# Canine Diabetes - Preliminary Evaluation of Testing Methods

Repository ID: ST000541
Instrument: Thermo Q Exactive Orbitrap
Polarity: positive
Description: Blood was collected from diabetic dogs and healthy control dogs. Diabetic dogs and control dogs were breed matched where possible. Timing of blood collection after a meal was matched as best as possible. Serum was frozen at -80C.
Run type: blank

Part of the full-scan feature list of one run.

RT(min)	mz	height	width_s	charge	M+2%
13.99	84.0576	9.4e4	2	-	-
13.99	110.8969	8.2e4	2	-	-
14.00	85.0760	3.1e5	1	-	-
14.00	702.5624	1.5e5	44	-	-
14.00	325.1423	1.1e5	2	-	-
14.00	111.1420	9.2e4	2	-	-
14.00	82.0219	6.8e4	4	-	-
14.00	91.0084	3.2e5	10	-	-
14.00	92.5032	2.6e5	14	-	-
14.00	88.5088	8.4e4	5	-	-
14.00	110.8994	7.1e4	1	-	-
14.00	185.6265	8.0e4	3	-	-
14.00	904.4742	6.8e4	15	1	-
14.01	316.3202	1.1e5	3	1	-
14.01	91.0274	7.9e4	1	-	-
14.01	111.0546	1.2e5	5	-	-
14.01	92.0062	8.6e4	1	-	-
14.01	97.5144	1.6e5	27	-	-
14.01	113.0704	1.4e5	2	-	-
14.01	140.0816	6.6e4	1	-	-
14.02	98.5150	9.9e4	6	-	-
14.02	84.0575	9.2e4	1	-	-
14.02	703.5726	2.5e5	108	-	-
14.03	156.9903	3.6e5	298	-	-
14.03	357.3000	6.0e4	2	-	-
14.03	92.0063	1.0e5	2	-	-
14.03	84.0575	7.6e4	1	-	-
14.04	342.2771	2.2e5	42	-	-
14.04	99.0137	1.3e5	10	-	-
14.04	225.1845	6.0e4	20	-	-
14.04	379.2425	8.4e4	24	-	-
14.04	197.1532	6.2e4	4	-	-
14.05	701.5579	3.3e5	45	-	-
14.05	805.5533	3.0e5	98	-	-
14.05	410.3464	1.8e5	2	1	-
14.05	92.0063	8.5e4	1	-	-
14.05	84.0575	8.3e4	1	-	-
14.05	351.7841	7.8e4	8	-	-
14.06	70.9910	1.5e5	4	-	-
14.06	91.0273	6.6e4	1	-	-
14.06	101.0116	6.5e4	4	-	-
14.07	110.9898	2.7e5	24	-	-
14.07	70.9910	1.4e5	4	-	-
14.07	140.0816	1.4e5	1	-	-
14.07	126.1025	1.2e5	1	-	-
14.07	130.0348	1.1e5	5	-	-
14.07	91.0273	6.7e4	1	-	-
14.08	103.0863	1.3e5	3	-	-
14.08	99.0137	1.6e5	19	-	-
14.08	98.5149	8.2e4	1	-	-
14.10	92.0062	1.1e5	3	-	-
14.10	139.0976	6.5e4	2	-	-
14.10	147.0913	6.4e4	2	-	-
14.11	103.0864	1.8e5	1	-	-
14.11	128.1181	1.2e5	1	-	-
14.11	91.0055	1.2e5	10	-	-
14.11	140.0816	9.5e4	1	-	-
14.11	126.1026	8.1e4	1	-	-
14.11	128.0818	7.5e4	3	-	-
14.11	104.1068	7.4e4	2	-	-
14.11	165.9826	6.2e4	5	-	-
14.11	113.0705	1.7e5	3	-	-
14.11	283.2240	8.8e4	3	-	-
14.11	261.2419	8.6e4	3	-	-
14.11	295.2263	7.4e4	4	-	-
14.11	110.9878	2.2e5	10	-	-
14.11	371.2758	1.8e5	2	1	-
14.12	249.1842	3.6e5	2	1	-
14.12	349.2937	1.9e5	2	1	-
14.12	351.2823	1.6e5	37	-	-
14.12	92.0060	9.5e4	2	-	-
14.12	729.5894	7.9e4	48	-	-
14.13	91.0275	7.2e4	4	-	-
14.13	418.7476	2.6e5	77	-	-
14.13	111.0546	1.4e5	4	-	-
14.13	283.2625	9.8e4	3	-	-
14.13	88.5088	7.5e4	5	-	-
14.14	418.2486	1.6e5	58	-	-
14.14	98.5150	9.7e4	8	-	-
14.14	90.0083	6.8e4	4	-	-
14.15	92.0062	1.0e5	3	-	-
14.15	84.0576	8.6e4	5	-	-
14.15	363.2188	3.2e5	2	1	-
14.15	385.2010	6.0e4	2	-	-
14.16	140.0816	8.0e4	1	-	-
14.16	406.7476	8.4e4	12	-	-
14.17	432.2598	6.1e4	4	-	-
14.17	84.0575	9.8e4	1	-	-
14.17	111.0507	2.8e5	97	-	-
14.18	308.2213	7.6e4	3	-	-
14.18	91.0084	3.0e5	4	-	-
14.18	300.2889	1.3e5	4	-	-
14.18	228.5926	1.1e5	2	-	-
14.18	203.1061	4.0e5	2	-	-
14.18	327.2496	3.2e5	2	1	-
14.18	161.0956	1.6e5	2	-	-
14.18	208.0796	1.2e5	2	-	-
14.18	255.2312	9.5e4	3	-	-
14.19	305.2677	3.1e5	3	1	-
14.19	322.2367	1.4e5	3	1	-
